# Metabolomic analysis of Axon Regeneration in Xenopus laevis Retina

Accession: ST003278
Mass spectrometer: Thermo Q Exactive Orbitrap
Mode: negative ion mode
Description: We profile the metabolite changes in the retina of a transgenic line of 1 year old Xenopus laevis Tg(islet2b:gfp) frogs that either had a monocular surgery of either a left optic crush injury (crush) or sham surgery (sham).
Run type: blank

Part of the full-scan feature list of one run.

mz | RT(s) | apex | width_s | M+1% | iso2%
105.0181 | 192 | 1.4e5 | 35 | - | -
82.9706 | 192 | 1.2e5 | 23 | - | -
90.9937 | 192 | 3.5e4 | 12 | - | -
118.0134 | 192 | 3.1e4 | 27 | - | -
90.9792 | 192 | 2.9e4 | 32 | - | -
205.8391 | 195 | 1.3e5 | 29 | - | -
160.8412 | 197 | 1.1e6 | 10 | - | -
172.0266 | 197 | 2.4e4 | 37 | - | -
298.0964 | 197 | 2.3e4 | 66 | - | -
91.0023 | 202 | 1.9e7 | 13 | - | -
132.8669 | 205 | 6.7e6 | 17 | - | -
173.0845 | 205 | 2.5e5 | 25 | - | -
91.0009 | 205 | 2.4e5 | 13 | - | -
112.9824 | 205 | 2.5e4 | 52 | - | -
134.8644 | 208 | 7.4e6 | 13 | - | -
112.9843 | 208 | 1.9e6 | 25 | - | -
172.0872 | 210 | 2.6e7 | 25 | - | -
155.8733 | 210 | 2.8e6 | 17 | - | -
157.8711 | 210 | 2.2e6 | 22 | - | -
162.8382 | 210 | 1.7e6 | 29 | - | -
160.8413 | 210 | 1.6e6 | 17 | - | -
158.9777 | 210 | 8.7e5 | 82 | 13 | 14
186.1030 | 210 | 5.3e5 | 27 | - | -
164.8354 | 210 | 4.7e5 | 35 | - | -
189.9309 | 210 | 3.4e5 | 51 | - | -
138.8591 | 210 | 2.9e5 | 29 | - | -
187.8604 | 210 | 2.7e5 | 33 | - | -
148.9488 | 210 | 1.3e5 | 32 | - | -
148.0064 | 210 | 1.0e5 | 52 | - | -
178.8147 | 210 | 8.2e4 | 57 | - | -
144.9909 | 210 | 7.3e4 | 22 | - | -
135.9700 | 210 | 7.1e4 | 55 | - | -
145.9407 | 210 | 6.3e4 | 66 | - | -
130.9826 | 210 | 5.3e4 | 32 | 13 | -
150.9460 | 210 | 4.6e4 | 28 | - | -
200.8050 | 210 | 4.5e4 | 32 | - | -
132.8694 | 210 | 4.2e4 | 27 | - | -
226.9657 | 210 | 4.1e4 | 29 | - | -
126.9348 | 210 | 3.7e4 | 135 | - | -
175.9680 | 210 | 3.1e4 | 42 | - | -
182.9878 | 210 | 3.0e4 | 54 | - | -
300.0968 | 210 | 2.7e4 | 54 | - | -
128.9319 | 210 | 2.7e4 | 54 | - | -
231.9314 | 210 | 2.4e4 | 67 | - | -
303.9121 | 210 | 2.1e4 | 40 | - | -
134.8644 | 212 | 3.8e6 | 20 | - | -
132.8669 | 212 | 3.7e6 | 15 | - | -
594.3216 | 212 | 2.1e4 | 22 | - | -
246.1246 | 214 | 4.7e4 | 25 | - | -
91.0023 | 217 | 2.5e7 | 19 | - | -
155.8731 | 217 | 2.8e6 | 14 | - | -
218.0930 | 217 | 2.3e6 | 18 | - | -
136.8618 | 217 | 1.7e6 | 12 | - | -
160.8412 | 217 | 1.7e6 | 14 | - | -
286.0810 | 217 | 1.5e6 | 54 | 12 | 1
256.0494 | 217 | 1.0e6 | 57 | 10 | 30
235.0834 | 217 | 7.0e5 | 60 | 10 | -
205.8392 | 217 | 2.2e5 | 22 | - | -
193.8150 | 217 | 2.2e5 | 32 | - | -
207.8363 | 217 | 2.0e5 | 51 | - | -
82.9706 | 217 | 1.4e5 | 16 | - | -
172.0911 | 217 | 1.3e5 | 15 | - | -
198.8079 | 217 | 9.2e4 | 32 | - | -
381.1601 | 217 | 8.5e4 | 20 | 20 | 35
336.0778 | 217 | 7.6e4 | 71 | 14 | -
231.0708 | 217 | 7.5e4 | 32 | - | -
176.8166 | 217 | 7.3e4 | 57 | - | -
218.8168 | 217 | 6.5e4 | 29 | - | -
172.0922 | 217 | 6.2e4 | 9 | - | -
134.8670 | 217 | 6.1e4 | 21 | - | -
391.1890 | 217 | 5.8e4 | 18 | - | -
220.8139 | 217 | 5.8e4 | 32 | - | -
224.8032 | 217 | 5.3e4 | 54 | - | -
130.9826 | 217 | 4.9e4 | 47 | - | -
105.9593 | 217 | 4.3e4 | 25 | - | -
272.9591 | 217 | 4.3e4 | 64 | 18 | 27
206.0124 | 217 | 4.1e4 | 54 | - | -
132.8641 | 217 | 3.8e4 | 9 | - | -
172.0933 | 217 | 3.5e4 | 9 | - | -
248.9604 | 217 | 3.3e4 | 32 | - | -
219.8551 | 217 | 3.1e4 | 19 | - | -
197.8026 | 217 | 3.0e4 | 38 | - | -
352.0726 | 217 | 2.9e4 | 71 | - | -
314.1123 | 217 | 2.8e4 | 54 | - | -
148.9056 | 217 | 2.7e4 | 42 | - | -
309.9583 | 217 | 2.7e4 | 27 | - | -
124.9539 | 217 | 2.6e4 | 51 | - | -
186.8634 | 217 | 2.5e4 | 38 | - | -
221.8521 | 217 | 2.5e4 | 17 | - | -
135.0190 | 217 | 2.5e4 | 19 | - | -
222.8111 | 217 | 2.3e4 | 29 | - | -
270.0653 | 217 | 2.3e4 | 32 | - | -
277.1306 | 217 | 2.2e4 | 27 | - | -
195.8056 | 217 | 2.2e4 | 33 | - | -
192.9283 | 217 | 2.2e4 | 72 | - | -
91.0023 | 223 | 3.4e7 | 13 | 0 | 1
160.8411 | 223 | 1.4e6 | 10 | - | -
82.9528 | 223 | 9.9e5 | 8 | - | -
92.0057 | 223 | 7.5e5 | 15 | - | -
164.8352 | 223 | 3.8e5 | 8 | - | -
